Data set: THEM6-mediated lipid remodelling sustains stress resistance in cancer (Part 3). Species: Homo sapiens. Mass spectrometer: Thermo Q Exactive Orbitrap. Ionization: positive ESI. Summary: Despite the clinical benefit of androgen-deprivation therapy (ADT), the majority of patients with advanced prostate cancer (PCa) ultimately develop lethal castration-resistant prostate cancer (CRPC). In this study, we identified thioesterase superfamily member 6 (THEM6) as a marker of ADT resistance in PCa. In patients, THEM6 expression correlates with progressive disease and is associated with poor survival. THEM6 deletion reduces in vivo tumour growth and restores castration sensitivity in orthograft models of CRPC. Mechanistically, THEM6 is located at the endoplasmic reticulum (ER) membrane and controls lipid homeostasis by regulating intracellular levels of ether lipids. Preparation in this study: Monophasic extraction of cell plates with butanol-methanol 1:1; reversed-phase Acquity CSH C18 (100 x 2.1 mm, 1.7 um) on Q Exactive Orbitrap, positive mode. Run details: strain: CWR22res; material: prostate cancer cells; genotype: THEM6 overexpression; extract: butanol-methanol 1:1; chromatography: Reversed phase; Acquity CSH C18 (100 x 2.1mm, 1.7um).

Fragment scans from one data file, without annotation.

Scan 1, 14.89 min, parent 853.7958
peak_mz;Relative intensity
226.0139;36.4
242.1504;35.6
552.5008;36.9
578.5184;43.8
579.5211;87.9
580.5240;100.0
692.7223;41.0
692.8413;40.4
706.5658;37.3
782.8779;41.9

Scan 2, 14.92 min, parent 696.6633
peak_mz;Relative intensity
63.8992;77.1
73.9567;65.1
88.0584;67.5
152.9541;89.1
195.2304;82.3
265.2773;82.0
320.3976;94.7
424.4443;100.0
523.2038;98.3
564.5867;91.7

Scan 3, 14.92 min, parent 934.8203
peak_mz;Relative intensity
389.9189;25.0
503.9842;32.5
649.5172;100.0
665.5507;23.6
761.1534;27.9
865.4688;23.6

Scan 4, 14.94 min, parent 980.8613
peak_mz;Relative intensity
68.9770;70.8
88.0328;75.5
99.9575;87.5
130.9767;82.1
224.2838;79.9
371.1557;86.6
541.0917;100.0

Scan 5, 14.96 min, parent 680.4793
peak_mz;Relative intensity
52.0140;16.0
53.0737;14.8
132.9539;17.4
221.2383;20.6
256.1142;18.8
551.3255;53.1
607.3893;100.0
663.4475;72.2

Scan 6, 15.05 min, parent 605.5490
peak_mz;Relative intensity
52.9924;31.1
117.9690;36.3
537.0529;55.1
605.5460;100.0

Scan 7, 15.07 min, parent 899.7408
peak_mz;Relative intensity
67.0536;73.2
154.9847;68.7
236.9800;66.8
345.0957;100.0
665.6151;77.0

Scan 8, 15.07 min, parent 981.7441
peak_mz;Relative intensity
147.8302;13.7
229.0276;14.5
357.0901;14.9
551.4187;16.4
727.1722;19.0
774.0712;17.4
883.7732;100.0

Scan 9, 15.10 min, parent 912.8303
peak_mz;Relative intensity
71.0854;100.0
111.1196;62.8
445.4418;59.0
497.8475;69.5
508.6962;64.7
573.9057;77.7
695.8444;68.0
832.4365;71.4
871.9313;64.1
900.5870;80.7

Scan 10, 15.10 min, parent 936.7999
peak_mz;Relative intensity
73.0950;12.4
295.8742;15.6
303.9875;18.4
331.9316;16.4
366.0211;16.6
542.2116;19.3
601.0554;21.2
936.7980;100.0

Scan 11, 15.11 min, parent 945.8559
peak_mz;Relative intensity
145.9602;75.9
301.7586;75.6
378.9978;84.8
464.3419;78.2
567.8333;98.7
618.2828;84.2
787.2480;100.0
910.7653;86.7

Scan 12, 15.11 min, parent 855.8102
peak_mz;Relative intensity
260.8588;38.4
283.2322;54.5
295.2754;42.5
331.3347;41.9
344.8669;49.2
389.9180;44.4
553.5099;61.2
554.5041;63.5
582.5439;100.0

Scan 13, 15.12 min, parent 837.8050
peak_mz;Relative intensity
68.0546;28.9
71.0855;49.9
167.1005;38.8
380.8299;39.1
398.7284;44.3
564.5369;84.6
578.5138;58.1
579.5222;100.0
580.5201;62.9

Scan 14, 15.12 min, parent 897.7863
peak_mz;Relative intensity
235.1512;12.8
652.6429;15.0
849.1469;14.0
877.7757;16.0
897.7867;100.0

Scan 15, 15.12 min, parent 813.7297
peak_mz;Relative intensity
73.0589;15.2
115.1125;15.8
401.4599;18.8
432.7742;19.4
450.2964;18.2
471.1968;18.1
511.1042;18.1
538.4174;26.1
561.8282;18.8
813.7213;100.0

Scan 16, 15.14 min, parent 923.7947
peak_mz;Relative intensity
154.0968;21.9
315.7368;22.8
332.2514;24.3
684.9201;26.8
723.7579;26.4
725.2162;31.0
923.7863;100.0

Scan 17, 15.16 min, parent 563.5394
peak_mz;Relative intensity
59.0900;59.6
71.0853;100.0
83.1161;98.2
201.7595;76.0
329.3915;92.2
508.3780;91.3

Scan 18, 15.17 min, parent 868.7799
peak_mz;Relative intensity
527.4316;6.5
553.5059;8.2
566.5179;16.6
567.5256;27.7
580.5345;22.1
581.5446;28.1
593.5468;7.8
594.5497;13.0
595.5541;27.3
868.7767;100.0

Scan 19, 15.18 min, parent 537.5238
peak_mz;Relative intensity
57.0700;30.1
64.8942;30.2
72.0271;27.8
263.0305;31.5
299.2573;30.2
409.0110;40.7
537.5217;100.0

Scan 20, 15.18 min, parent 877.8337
peak_mz;Relative intensity
72.0964;70.4
93.8869;88.9
124.1577;83.6
486.8497;100.0
523.9487;89.5
616.2180;84.3
851.1349;85.3

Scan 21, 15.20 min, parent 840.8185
peak_mz;Relative intensity
71.0856;51.9
184.0651;52.1
214.1864;59.1
286.3354;58.3
378.3906;64.0
406.2761;60.4
565.5363;81.0
566.5484;100.0
672.4716;68.1
683.1865;56.1

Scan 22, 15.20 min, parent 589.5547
peak_mz;Relative intensity
53.4158;46.5
56.5514;37.6
58.9872;43.6
71.7546;46.8
74.3217;43.2
87.3332;44.2
91.2946;100.0
129.0996;48.4
150.8333;46.6
224.7111;52.3

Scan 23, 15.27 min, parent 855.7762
peak_mz;Relative intensity
608.3389;14.8
674.5696;16.5
695.1470;14.2
706.4550;16.1
755.2979;15.0
855.7701;100.0

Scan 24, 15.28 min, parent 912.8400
peak_mz;Relative intensity
131.1602;53.1
491.0399;66.3
609.5633;71.6
627.5223;100.0

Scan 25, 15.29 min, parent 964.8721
peak_mz;Relative intensity
71.8825;37.4
77.8712;37.1
149.9720;36.5
546.5216;46.1
603.3964;54.9
619.5914;100.0

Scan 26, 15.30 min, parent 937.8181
peak_mz;Relative intensity
71.9567;5.6
77.0348;5.1
405.3863;7.0
482.3909;6.7
834.9763;7.6
886.8996;10.2
937.8182;100.0

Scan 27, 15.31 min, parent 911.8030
peak_mz;Relative intensity
263.1711;6.3
451.7300;6.2
456.3626;8.0
911.8015;100.0

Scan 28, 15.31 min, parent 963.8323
peak_mz;Relative intensity
69.9995;8.3
75.0674;9.5
80.0023;9.1
123.0996;10.1
182.8444;10.7
218.9402;10.9
651.4791;11.8
963.8289;100.0

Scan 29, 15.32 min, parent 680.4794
peak_mz;Relative intensity
50.0154;19.9
59.9364;14.6
68.9588;16.3
74.0577;18.5
551.3262;77.2
567.2582;21.5
607.3927;73.1
663.4481;100.0

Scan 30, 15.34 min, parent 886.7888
peak_mz;Relative intensity
69.0103;10.0
81.6613;9.1
84.4178;10.1
89.7980;8.3
95.6524;10.2
119.5226;8.5
128.5182;10.6
143.2074;8.8
816.7459;13.0
886.7923;100.0

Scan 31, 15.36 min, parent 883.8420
peak_mz;Relative intensity
327.6748;30.8
502.0428;33.3
580.5300;50.2
581.5367;100.0
582.5394;77.4
597.5603;33.6
609.5698;68.3
610.5651;34.5
629.5947;35.6
761.6807;36.3

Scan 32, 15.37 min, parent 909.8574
peak_mz;Relative intensity
566.6795;14.8
579.5172;17.1
580.5243;20.0
606.5516;43.2
607.5566;100.0
608.5578;89.0
609.5676;51.7
610.5695;44.6
635.5825;26.6
636.5853;28.0

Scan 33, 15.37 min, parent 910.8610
peak_mz;Relative intensity
77.1370;34.9
135.6292;50.0
214.6324;51.6
609.5669;100.0
679.3569;49.1

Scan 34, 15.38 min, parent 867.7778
peak_mz;Relative intensity
66.0389;7.7
246.2170;8.6
566.5131;11.4
867.7781;100.0

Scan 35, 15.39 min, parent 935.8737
peak_mz;Relative intensity
232.9810;60.7
397.1897;55.4
445.5236;62.1
486.7410;60.4
623.9825;57.9
633.5705;59.8
636.5892;100.0
668.1105;62.6
672.8848;64.6
759.0490;59.8

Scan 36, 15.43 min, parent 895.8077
peak_mz;Relative intensity
495.7472;8.3
580.5361;19.3
593.5458;24.4
594.5540;48.5
608.5717;14.9
621.5740;9.0
622.5781;23.4
747.0424;8.0
805.8067;9.3
895.8065;100.0

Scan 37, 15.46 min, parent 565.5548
peak_mz;Relative intensity
57.0336;32.3
57.0699;59.2
71.0853;94.6
85.1007;65.4
104.9771;33.7
222.0105;31.0
303.2806;33.5
329.0424;28.7
388.9496;33.7
565.5501;100.0

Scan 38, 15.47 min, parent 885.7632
peak_mz;Relative intensity
70.0939;75.2
86.0488;60.6
170.8427;72.8
367.0944;68.7
447.0118;84.2
850.4220;100.0

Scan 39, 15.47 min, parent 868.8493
peak_mz;Relative intensity
71.0855;85.6
308.7854;68.3
476.5376;67.3
552.5343;62.2
567.5626;89.6
568.5624;79.0
593.5815;82.5
594.5757;100.0
687.7499;68.1
817.9465;64.7

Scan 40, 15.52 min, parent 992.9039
peak_mz;Relative intensity
103.9240;47.0
475.3808;59.5
502.8254;73.0
548.5417;58.0
548.6475;68.9
585.4898;74.3
647.6265;100.0
732.0804;59.3
838.9385;64.9
868.8411;59.3

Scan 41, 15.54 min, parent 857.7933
peak_mz;Relative intensity
75.0442;15.3
76.9175;14.9
95.0856;15.2
98.0988;15.6
142.0882;15.7
147.1897;18.5
229.8814;19.5
379.1290;17.4
778.5573;19.7
857.7949;100.0

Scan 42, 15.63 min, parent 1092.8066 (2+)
peak_mz;Relative intensity
299.0607;53.4
355.0707;66.9
429.0901;52.9
455.7472;63.3
519.1561;56.3
836.9785;65.4
988.4901;68.7
1017.5780;64.6
1245.6981;65.1
1696.9014;100.0

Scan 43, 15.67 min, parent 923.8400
peak_mz;Relative intensity
184.2082;7.5
209.7816;7.9
213.0187;7.5
284.2484;8.0
338.8737;8.5
442.9254;8.0
449.4891;7.5
518.3139;7.9
599.2805;9.5
923.8403;100.0

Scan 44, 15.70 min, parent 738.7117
peak_mz;Relative intensity
91.2946;40.3
121.5995;15.0
126.1862;14.7
169.9267;13.9
369.3510;100.0

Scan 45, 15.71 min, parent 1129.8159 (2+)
peak_mz;Relative intensity
231.7122;64.3
318.1328;78.9
379.3318;59.9
429.0863;96.1
449.9146;73.4
572.0573;74.2
820.5070;77.3
1267.2108;95.7
1411.9309;100.0
1464.3679;91.5

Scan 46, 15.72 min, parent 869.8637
peak_mz;Relative intensity
71.0853;63.3
123.0609;35.7
177.9406;34.4
310.3159;37.4
336.8045;41.8
351.2673;34.2
389.7014;36.1
594.5883;52.6
595.5872;100.0
596.5928;88.3

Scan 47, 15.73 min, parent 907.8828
peak_mz;Relative intensity
63.7309;69.5
89.9378;65.4
90.7257;70.9
120.4118;78.2
135.2075;68.6
144.4724;85.1
212.5239;83.8
265.1620;80.9
374.4948;89.3
634.7184;100.0

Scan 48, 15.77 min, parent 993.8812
peak_mz;Relative intensity
101.1096;6.4
109.0341;6.2
203.0464;7.5
203.7977;6.5
248.8274;6.1
686.2076;6.7
993.8782;100.0

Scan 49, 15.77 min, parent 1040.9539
peak_mz;Relative intensity
179.9637;45.8
265.2512;57.3
435.4220;49.9
548.2363;53.1
689.6647;55.3
741.6635;100.0

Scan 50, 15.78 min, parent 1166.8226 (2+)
peak_mz;Relative intensity
239.0950;55.1
248.8470;42.4
355.0664;100.0
379.6874;52.4
429.0892;61.6
640.4066;66.8
675.0593;68.8
708.3705;66.1
1650.2063;99.7
1981.2032;82.3

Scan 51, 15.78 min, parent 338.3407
peak_mz;Relative intensity
142.9476;100.0
227.2743;5.1
240.9249;4.4
321.3151;6.8
338.3409;20.2

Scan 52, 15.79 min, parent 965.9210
peak_mz;Relative intensity
124.0993;54.6
296.1349;60.3
303.8402;58.9
665.6378;81.8
666.6398;82.3
691.6417;100.0
919.6767;86.0

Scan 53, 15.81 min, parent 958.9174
peak_mz;Relative intensity
67.9000;59.1
96.8670;67.7
274.0366;58.8
341.6843;65.8
423.0927;75.7
659.6234;85.3
855.1443;100.0

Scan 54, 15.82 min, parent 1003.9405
peak_mz;Relative intensity
152.0562;76.2
392.8711;78.5
503.5133;100.0
574.0736;88.1

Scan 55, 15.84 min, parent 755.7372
peak_mz;Relative intensity
148.1194;32.9
167.9002;28.3
180.8458;33.6
229.1629;26.7
299.2971;28.9
370.3516;100.0
371.3565;68.9
372.3601;32.5
439.1601;26.8
477.6609;30.2

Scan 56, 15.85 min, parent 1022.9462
peak_mz;Relative intensity
156.1577;75.0
300.6770;72.4
310.2381;74.0
392.0167;68.1
408.2580;87.3
743.5078;100.0
873.6448;84.4

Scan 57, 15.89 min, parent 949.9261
peak_mz;Relative intensity
67.0902;35.7
81.8921;32.0
551.6157;46.1
596.1988;49.4
621.7958;40.5
675.6500;100.0

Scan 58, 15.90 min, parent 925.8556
peak_mz;Relative intensity
66.9341;5.1
84.0772;4.6
106.0110;6.0
117.1574;5.6
145.8609;5.1
188.9487;5.8
539.9932;6.5
570.8335;8.0
925.8510;100.0

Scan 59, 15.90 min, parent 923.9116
peak_mz;Relative intensity
147.0191;28.7
211.2023;27.0
320.9995;30.0
439.1523;36.0
454.8046;31.1
649.6397;78.5
650.6373;100.0
712.4208;33.2
836.2919;32.3
909.8563;36.1

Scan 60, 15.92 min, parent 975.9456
peak_mz;Relative intensity
90.7965;92.5
96.3656;73.1
114.4698;75.9
129.7581;82.0
138.6268;75.0
171.3775;76.2
172.9941;88.7
174.6716;81.0
321.3929;89.0
664.5370;100.0
